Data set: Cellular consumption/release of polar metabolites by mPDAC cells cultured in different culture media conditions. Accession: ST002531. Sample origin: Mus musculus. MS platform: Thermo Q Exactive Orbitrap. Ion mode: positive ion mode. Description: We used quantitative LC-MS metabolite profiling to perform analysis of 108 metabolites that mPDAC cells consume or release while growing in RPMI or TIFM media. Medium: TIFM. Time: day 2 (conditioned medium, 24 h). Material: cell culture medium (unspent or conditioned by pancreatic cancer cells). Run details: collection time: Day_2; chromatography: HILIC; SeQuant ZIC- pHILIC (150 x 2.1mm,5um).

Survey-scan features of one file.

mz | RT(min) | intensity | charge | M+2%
432.239 | 2.00 | 2.5e7 | 1 | 5
76.285 | 2.00 | 3.9e6 | - | -
719.562 | 2.00 | 2.9e6 | 1 | -
381.298 | 2.00 | 1.5e6 | 1 | -
79.511 | 2.00 | 1.3e6 | - | -
686.575 | 2.02 | 9.3e7 | 1 | 11
685.578 | 2.02 | 2.1e7 | - | -
415.213 | 2.02 | 1.4e7 | 1 | 6
422.349 | 2.02 | 2.7e6 | - | -
336.312 | 2.02 | 1.9e6 | - | -
76.397 | 2.02 | 1.6e6 | - | -
651.539 | 2.02 | 1.4e6 | 1 | -
450.380 | 2.02 | 1.3e6 | - | -
292.285 | 2.02 | 1.2e6 | 1 | -
375.311 | 2.02 | 1.1e6 | - | -
306.301 | 2.02 | 1.0e6 | - | -
76.174 | 2.02 | 1.0e6 | - | -
348.312 | 2.04 | 6.4e6 | 1 | -
692.533 | 2.04 | 1.3e6 | 1 | -
279.160 | 2.04 | 1.2e6 | - | -
374.308 | 2.05 | 1.2e6 | - | -
331.285 | 2.07 | 2.7e6 | 1 | -
689.584 | 2.07 | 2.2e6 | - | -
362.291 | 2.07 | 1.2e6 | - | -
404.208 | 2.09 | 5.8e6 | 1 | -
524.373 | 2.09 | 2.5e6 | 1 | -
387.181 | 2.09 | 1.6e6 | 1 | -
770.502 | 2.09 | 1.5e6 | 1 | -
658.544 | 2.11 | 3.9e6 | 1 | -
691.530 | 2.11 | 2.9e6 | - | -
228.197 | 2.15 | 2.4e6 | 1 | -
544.413 | 2.15 | 1.1e6 | - | -
522.357 | 2.17 | 2.0e6 | - | -
496.341 | 2.23 | 3.8e6 | 1 | -
452.286 | 2.25 | 2.2e6 | 1 | -
388.255 | 2.35 | 1.8e6 | 1 | -
244.191 | 2.39 | 3.5e6 | 1 | -
226.181 | 2.39 | 1.9e6 | 1 | -
344.229 | 2.41 | 6.0e6 | 1 | 2
294.192 | 2.41 | 1.5e6 | 1 | -
270.192 | 2.43 | 1.0e6 | 1 | -
300.202 | 2.45 | 1.3e7 | 1 | 2
283.176 | 2.45 | 2.6e6 | 1 | -
192.160 | 2.49 | 6.1e7 | 1 | -
256.176 | 2.49 | 1.7e7 | 1 | 1
239.150 | 2.49 | 1.2e7 | 1 | 1
174.149 | 2.49 | 1.9e6 | 1 | -
299.150 | 2.49 | 1.9e6 | 1 | -
316.176 | 2.49 | 1.1e6 | 1 | -
340.197 | 2.49 | 1.1e6 | 1 | 12
280.176 | 2.49 | 1.1e6 | 1 | -
239.140 | 2.50 | 4.8e6 | 1 | 3
279.145 | 2.50 | 1.3e6 | - | -
296.171 | 2.50 | 1.0e6 | 1 | -
195.123 | 2.52 | 1.0e7 | 1 | 1
88.076 | 2.52 | 1.0e6 | - | -
212.150 | 2.54 | 5.1e6 | 1 | -
353.267 | 2.54 | 1.7e6 | 1 | -
105.043 | 2.54 | 1.2e6 | 1 | -
171.113 | 2.58 | 5.7e6 | - | -
212.096 | 2.60 | 1.3e7 | 1 | -
190.108 | 2.64 | 2.5e6 | - | -
336.361 | 2.66 | 1.4e6 | - | -
104.071 | 2.75 | 7.5e6 | 1 | 1
198.053 | 2.75 | 5.3e6 | 1 | 1
222.053 | 2.75 | 4.3e6 | 1 | -
181.027 | 2.75 | 3.0e6 | 1 | -
151.097 | 2.83 | 1.8e6 | 1 | -
168.124 | 2.83 | 1.8e6 | 1 | -
309.135 | 2.87 | 7.3e6 | - | -
104.071 | 3.01 | 6.3e6 | - | -
129.076 | 3.29 | 1.0e7 | - | -
202.181 | 3.49 | 7.5e6 | 1 | -
172.134 | 3.49 | 1.5e6 | - | -
168.124 | 3.49 | 1.4e6 | - | -
151.097 | 3.49 | 1.4e6 | - | -
309.134 | 3.51 | 2.8e7 | - | -
239.140 | 3.51 | 4.8e6 | 1 | -
124.087 | 3.51 | 4.5e6 | 1 | -
208.064 | 3.51 | 1.9e6 | - | -
190.128 | 3.51 | 1.7e6 | - | -
141.079 | 3.51 | 1.1e6 | - | -
256.166 | 3.51 | 1.1e6 | - | -
123.056 | 3.53 | 6.5e8 | 1 | -
129.076 | 3.53 | 2.3e8 | - | -
163.118 | 3.53 | 1.3e7 | 1 | 4
128.072 | 3.53 | 7.8e6 | - | -
131.091 | 3.53 | 5.1e6 | - | -
164.082 | 3.53 | 4.7e6 | 1 | -
124.053 | 3.53 | 4.6e6 | - | -
149.102 | 3.53 | 3.1e6 | - | -
308.131 | 3.53 | 2.1e6 | - | -
83.061 | 3.53 | 1.9e6 | - | -
81.045 | 3.53 | 1.4e6 | - | -
113.071 | 3.53 | 1.2e6 | - | -
125.071 | 3.53 | 1.2e6 | - | -
188.121 | 3.53 | 1.0e6 | - | -
171.150 | 3.55 | 1.7e7 | 1 | -
170.102 | 3.55 | 1.6e6 | - | -
130.073 | 3.55 | 1.2e6 | - | -
129.080 | 3.57 | 1.4e6 | - | -
196.071 | 3.61 | 2.4e6 | 1 | -
190.050 | 3.61 | 1.1e6 | 1 | -
144.983 | 3.67 | 8.4e6 | 1 | 36
250.094 | 3.67 | 1.6e6 | 1 | -
175.109 | 3.67 | 1.4e6 | - | -
104.071 | 3.77 | 5.6e6 | - | -
166.072 | 3.79 | 1.1e6 | 1 | -
104.071 | 3.91 | 6.3e6 | - | -
170.082 | 4.07 | 2.3e6 | 1 | -
150.113 | 4.10 | 1.6e6 | 1 | -
232.155 | 4.22 | 1.1e6 | 1 | -
234.078 | 4.36 | 1.7e6 | 1 | 5
209.103 | 4.36 | 1.6e6 | 1 | -
104.071 | 4.38 | 7.5e6 | - | -
226.129 | 4.38 | 1.6e6 | 1 | -
283.124 | 4.52 | 2.3e7 | 1 | 1
282.120 | 4.52 | 1.8e6 | - | -
146.064 | 4.52 | 1.3e6 | - | -
104.071 | 4.70 | 5.8e6 | - | -
120.104 | 4.78 | 1.6e6 | - | -
104.071 | 4.82 | 6.2e6 | - | -
325.129 | 4.82 | 2.4e6 | - | -
115.087 | 4.82 | 2.1e6 | 1 | -
141.079 | 4.86 | 2.0e7 | - | -
181.109 | 4.98 | 1.0e6 | - | -
115.070 | 5.08 | 1.5e7 | 1 | -
115.064 | 5.12 | 4.2e6 | - | -
88.076 | 5.12 | 1.7e6 | 1 | -
114.067 | 5.14 | 4.2e8 | 1 | -
227.126 | 5.14 | 7.6e7 | 1 | -
230.145 | 5.14 | 2.4e7 | 1 | -
229.149 | 5.14 | 3.6e6 | - | -
228.123 | 5.14 | 1.7e6 | - | -
149.102 | 5.14 | 1.7e6 | - | -
333.178 | 5.14 | 1.6e6 | 1 | -
136.049 | 5.14 | 1.5e6 | - | -
117.085 | 5.16 | 8.4e7 | 1 | 1
233.163 | 5.16 | 2.0e6 | 1 | -
86.071 | 5.16 | 1.3e6 | - | -
220.119 | 5.18 | 2.1e7 | 1 | 1
114.070 | 5.18 | 3.2e6 | 1 | 13
114.078 | 5.24 | 1.2e6 | - | -
166.087 | 5.44 | 1.8e8 | 1 | -
175.117 | 5.44 | 2.2e6 | - | -
120.081 | 5.46 | 1.7e7 | 1 | -
207.113 | 5.46 | 3.1e6 | 1 | -
212.096 | 5.48 | 2.2e7 | 1 | 4
194.085 | 5.48 | 1.2e6 | 1 | 6
182.103 | 5.58 | 5.8e6 | 1 | -
165.076 | 5.58 | 2.0e6 | - | -
302.126 | 5.74 | 4.5e6 | 1 | -
150.086 | 5.76 | 2.4e6 | - | -
144.066 | 5.76 | 1.9e6 | - | -
137.032 | 5.78 | 1.0e6 | - | -
200.055 | 5.80 | 3.9e6 | 1 | -
137.063 | 5.84 | 1.2e6 | - | -
178.073 | 5.86 | 4.3e6 | - | -
228.098 | 5.86 | 2.6e6 | 1 | -
250.105 | 5.86 | 2.3e6 | 1 | -
137.039 | 5.86 | 2.0e6 | - | -
137.030 | 5.86 | 1.5e6 | - | -
137.058 | 5.86 | 1.2e6 | - | -
112.051 | 5.86 | 1.0e6 | - | -
159.028 | 5.88 | 2.7e7 | 1 | -
278.102 | 5.88 | 1.5e6 | - | -
137.046 | 5.90 | 7.0e8 | 1 | -
273.085 | 5.90 | 2.1e7 | 1 | -
240.110 | 5.90 | 1.1e7 | 1 | -
295.067 | 5.90 | 1.0e7 | 1 | -
154.073 | 5.90 | 8.2e6 | 1 | -
364.137 | 5.90 | 2.2e6 | - | -
175.002 | 5.90 | 2.0e6 | - | -
345.088 | 5.90 | 1.3e6 | 1 | -
142.063 | 5.92 | 2.8e7 | - | -
138.043 | 5.92 | 9.2e6 | 1 | -
137.041 | 5.94 | 5.6e6 | - | -
130.159 | 5.94 | 4.3e6 | 1 | -
137.052 | 6.00 | 3.8e6 | - | -
137.054 | 6.02 | 1.3e6 | - | -
132.097 | 6.04 | 1.5e6 | - | -
268.141 | 6.06 | 5.6e7 | 1 | 1
273.158 | 6.06 | 1.9e6 | 1 | -
201.160 | 6.06 | 1.7e6 | 1 | -
86.097 | 6.12 | 1.3e7 | 1 | -
219.126 | 6.12 | 2.6e6 | - | -
212.096 | 6.16 | 2.7e7 | - | -
209.093 | 6.16 | 2.4e6 | 1 | -
133.100 | 6.16 | 1.3e6 | - | -
132.102 | 6.18 | 4.0e8 | 1 | -
173.129 | 6.18 | 5.9e6 | 1 | -
138.122 | 6.18 | 2.6e6 | - | -
194.085 | 6.18 | 1.6e6 | 1 | -
370.234 | 6.19 | 1.8e6 | 1 | -
276.197 | 6.19 | 1.1e6 | - | -
214.092 | 6.19 | 1.1e6 | - | -
204.116 | 6.37 | 3.2e6 | - | -
204.111 | 6.39 | 1.6e6 | - | -
162.077 | 6.41 | 2.0e6 | - | -
81.045 | 6.41 | 1.4e6 | - | -
204.124 | 6.43 | 6.2e8 | 1 | 1
85.029 | 6.43 | 2.0e6 | - | -
167.093 | 6.47 | 1.0e7 | - | -
205.122 | 6.47 | 1.7e6 | - | -
204.098 | 6.47 | 1.4e6 | - | -
204.152 | 6.47 | 1.0e6 | - | -
204.114 | 6.49 | 3.7e6 | - | -
116.064 | 6.49 | 1.2e6 | - | -
185.165 | 6.51 | 5.1e6 | - | -
218.114 | 6.53 | 3.0e6 | - | -
86.097 | 6.55 | 7.5e6 | - | -
168.097 | 6.55 | 4.0e6 | - | -
132.098 | 6.57 | 1.5e6 | - | -
138.123 | 6.59 | 3.0e6 | - | -
134.107 | 6.59 | 1.1e6 | - | -
118.053 | 6.61 | 1.3e6 | - | -
119.093 | 6.61 | 1.1e6 | - | -
118.066 | 6.61 | 1.0e6 | - | -
132.097 | 6.63 | 1.9e6 | - | -
118.096 | 6.63 | 1.8e6 | - | -
400.183 | 6.65 | 2.5e6 | 1 | -
159.497 | 6.65 | 1.2e6 | - | -
118.087 | 6.67 | 1.7e9 | 1 | -
119.090 | 6.67 | 9.5e7 | 1 | 1
235.166 | 6.67 | 1.5e7 | 1 | -
176.140 | 6.67 | 1.8e6 | - | -
404.171 | 6.67 | 1.4e6 | - | -
273.077 | 6.69 | 1.0e7 | 1 | -
295.059 | 6.69 | 2.5e6 | 1 | -
118.090 | 6.71 | 1.7e7 | 1 | 38
119.084 | 6.71 | 5.3e6 | - | -
118.072 | 6.71 | 2.8e6 | - | -
159.494 | 6.71 | 1.2e6 | - | -
269.089 | 6.73 | 1.7e7 | 1 | -
118.092 | 6.73 | 8.3e6 | 1 | 79
118.093 | 6.73 | 5.0e6 | - | -
118.101 | 6.73 | 4.1e6 | - | -
423.993 | 6.73 | 1.0e6 | - | -
291.071 | 6.77 | 4.0e6 | - | -
332.097 | 6.77 | 1.1e6 | - | -
141.034 | 6.79 | 8.1e6 | - | -
83.061 | 6.79 | 1.9e6 | - | -
118.104 | 6.79 | 1.0e6 | - | -
150.064 | 6.83 | 1.1e6 | - | -
150.059 | 6.86 | 1.6e8 | 1 | 5
104.053 | 6.86 | 1.4e6 | - | -
155.075 | 6.88 | 2.5e6 | - | -
133.032 | 6.90 | 2.0e7 | 1 | 4
205.098 | 6.92 | 3.2e7 | 1 | -
186.088 | 6.94 | 2.4e7 | 1 | 1
188.071 | 6.94 | 1.8e7 | 1 | -
119.090 | 6.98 | 3.8e6 | - | -
119.090 | 7.04 | 2.4e6 | - | -
112.051 | 7.10 | 3.0e6 | - | -
130.050 | 7.16 | 6.1e6 | - | -
135.067 | 7.18 | 2.7e6 | - | -
244.093 | 7.22 | 4.1e7 | 1 | 1
487.180 | 7.22 | 2.2e6 | 1 | 4
266.076 | 7.22 | 1.1e6 | - | -
112.051 | 7.24 | 4.9e6 | 1 | -
147.086 | 7.32 | 4.4e6 | - | -
165.097 | 7.34 | 1.2e7 | - | -
189.087 | 7.38 | 7.1e6 | 1 | -
211.070 | 7.38 | 3.2e6 | 1 | -
104.071 | 7.42 | 1.2e7 | - | -
139.051 | 7.46 | 5.7e6 | 1 | -
190.108 | 7.46 | 5.4e6 | - | -
152.057 | 7.46 | 2.2e6 | 1 | -
157.074 | 7.46 | 1.0e6 | - | -
104.071 | 7.48 | 1.2e7 | - | -
130.087 | 7.50 | 2.0e7 | - | -
163.081 | 7.52 | 2.7e6 | - | -
261.091 | 7.54 | 1.2e6 | 1 | 4
72.081 | 7.60 | 4.5e6 | - | -
136.107 | 7.60 | 1.5e6 | - | -
263.153 | 7.60 | 1.1e6 | - | -
265.159 | 7.62 | 6.2e6 | - | -
119.090 | 7.62 | 6.0e6 | - | -
130.087 | 7.64 | 4.6e7 | 1 | -
118.087 | 7.68 | 1.5e8 | 1 | -
72.081 | 7.68 | 7.2e6 | 1 | -
123.103 | 7.68 | 5.2e6 | - | -
159.113 | 7.68 | 2.8e6 | 1 | -
251.119 | 7.72 | 4.9e6 | - | -
246.109 | 7.82 | 7.5e6 | 1 | 1
70.065 | 7.86 | 1.5e6 | - | -
171.113 | 7.88 | 6.8e6 | - | -
74.079 | 7.92 | 3.0e6 | - | -
183.116 | 7.94 | 9.0e6 | - | -
116.066 | 7.94 | 2.8e6 | - | -
116.059 | 7.96 | 1.5e6 | - | -
116.082 | 7.96 | 1.2e6 | - | -
121.083 | 7.98 | 1.9e6 | - | -
157.098 | 8.00 | 4.1e6 | 1 | -
116.071 | 8.02 | 6.2e8 | 1 | -
121.088 | 8.02 | 2.9e8 | 1 | -
117.074 | 8.02 | 3.7e7 | 1 | 1
70.065 | 8.02 | 1.3e7 | 1 | -
120.084 | 8.02 | 9.1e6 | - | -
231.135 | 8.02 | 5.3e6 | 1 | -
236.151 | 8.02 | 4.7e6 | - | -
162.114 | 8.02 | 2.1e6 | - | -
122.085 | 8.02 | 1.0e6 | - | -
74.079 | 8.04 | 4.5e6 | - | -
121.091 | 8.06 | 1.9e6 | - | -
198.090 | 8.06 | 1.1e6 | - | -
122.081 | 8.08 | 4.7e6 | 1 | -
116.067 | 8.08 | 3.7e6 | - | -
327.159 | 8.08 | 1.6e6 | 1 | -
116.083 | 8.08 | 1.5e6 | - | -
116.060 | 8.08 | 1.5e6 | - | -
189.124 | 8.10 | 5.9e6 | 1 | -
197.151 | 8.10 | 1.4e6 | - | -
438.228 | 8.12 | 1.5e6 | - | -
194.085 | 8.12 | 1.4e6 | 1 | -
74.079 | 8.14 | 2.7e6 | - | -
214.092 | 8.14 | 1.4e6 | - | -
340.191 | 8.16 | 9.0e6 | - | -
344.151 | 8.16 | 4.9e6 | - | -
510.218 | 8.16 | 2.2e6 | - | -
339.195 | 8.16 | 2.0e6 | - | -
279.094 | 8.16 | 1.8e6 | - | -
509.222 | 8.16 | 1.2e6 | - | -
345.146 | 8.18 | 2.3e7 | 1 | 2
323.164 | 8.18 | 2.6e6 | - | -
155.093 | 8.18 | 1.4e6 | - | -
504.239 | 8.18 | 1.2e6 | 1 | -
361.120 | 8.18 | 1.1e6 | - | -
180.075 | 8.20 | 4.2e7 | - | -
165.055 | 8.20 | 3.5e6 | 1 | -
221.102 | 8.20 | 2.2e6 | - | -
158.093 | 8.20 | 2.0e6 | - | -
175.120 | 8.20 | 1.4e6 | - | -
179.072 | 8.20 | 1.3e6 | - | -
182.082 | 8.22 | 3.8e7 | 1 | -
212.096 | 8.22 | 3.4e7 | 1 | -
136.076 | 8.22 | 4.1e6 | 1 | -
105.043 | 8.22 | 2.7e6 | - | -
234.078 | 8.26 | 4.0e6 | 1 | 5
284.049 | 8.28 | 2.1e6 | - | -
162.103 | 8.41 | 3.1e6 | - | -
162.105 | 8.43 | 8.0e6 | - | -
162.119 | 8.43 | 5.8e6 | - | -
162.132 | 8.43 | 2.7e6 | - | -
162.101 | 8.43 | 1.6e6 | - | -
194.118 | 8.45 | 1.6e6 | - | -
162.113 | 8.47 | 1.1e9 | 1 | 1
163.110 | 8.47 | 3.6e6 | - | -
162.106 | 8.51 | 7.0e6 | - | -
162.122 | 8.51 | 3.8e6 | - | -
162.135 | 8.51 | 1.5e6 | - | -
81.045 | 8.55 | 1.2e6 | - | -
144.102 | 8.57 | 7.3e6 | 1 | -
385.130 | 8.59 | 1.5e6 | 1 | -
88.076 | 8.59 | 1.4e6 | - | -
399.177 | 8.63 | 1.3e6 | - | -
171.071 | 8.69 | 2.1e7 | - | -
104.071 | 8.69 | 2.0e7 | 1 | -
154.044 | 8.69 | 1.1e6 | - | -
166.054 | 8.71 | 1.0e7 | 1 | 4
246.109 | 8.75 | 1.9e7 | 1 | 1
106.087 | 8.75 | 3.3e6 | 1 | 46
104.071 | 8.77 | 2.0e7 | - | -
204.099 | 8.81 | 4.5e6 | 1 | -
235.121 | 8.81 | 1.7e6 | - | -
90.055 | 8.95 | 3.6e6 | - | -
83.061 | 8.99 | 1.1e6 | - | -
258.111 | 9.03 | 4.2e6 | 1 | 1
124.071 | 9.11 | 1.5e6 | - | -
711.071 | 9.13 | 1.4e6 | 1 | -
713.068 | 9.15 | 1.6e6 | 1 | 81
122.073 | 9.21 | 1.2e7 | - | -
180.108 | 9.23 | 2.7e6 | - | -
137.083 | 9.25 | 1.6e7 | - | -
102.055 | 9.25 | 1.7e6 | - | -
148.118 | 9.27 | 2.5e7 | - | -
130.108 | 9.27 | 4.5e6 | - | -
104.071 | 9.29 | 8.3e6 | 1 | -
74.060 | 9.31 | 1.8e6 | - | -
88.076 | 9.31 | 1.2e6 | 1 | -
120.066 | 9.33 | 9.0e7 | 1 | 21
124.079 | 9.33 | 6.2e6 | - | -
102.055 | 9.33 | 2.8e6 | - | -
156.077 | 9.35 | 2.4e8 | 1 | -
162.097 | 9.35 | 6.8e7 | - | -
124.071 | 9.35 | 5.9e6 | - | -
157.074 | 9.35 | 2.2e6 | - | -
110.072 | 9.35 | 2.1e6 | - | -
90.055 | 9.37 | 3.3e6 | - | -
86.097 | 9.37 | 2.1e6 | - | -
178.059 | 9.37 | 1.7e6 | - | -
83.061 | 9.37 | 1.6e6 | - | -
115.088 | 9.37 | 1.2e6 | - | -
161.094 | 9.39 | 2.3e6 | - | -
336.088 | 9.39 | 2.0e6 | - | -
81.045 | 9.39 | 1.2e6 | - | -
123.077 | 9.39 | 1.0e6 | - | -
87.079 | 9.41 | 1.6e6 | - | -
271.360 | 9.41 | 1.1e6 | - | -
301.172 | 9.41 | 1.1e6 | - | -
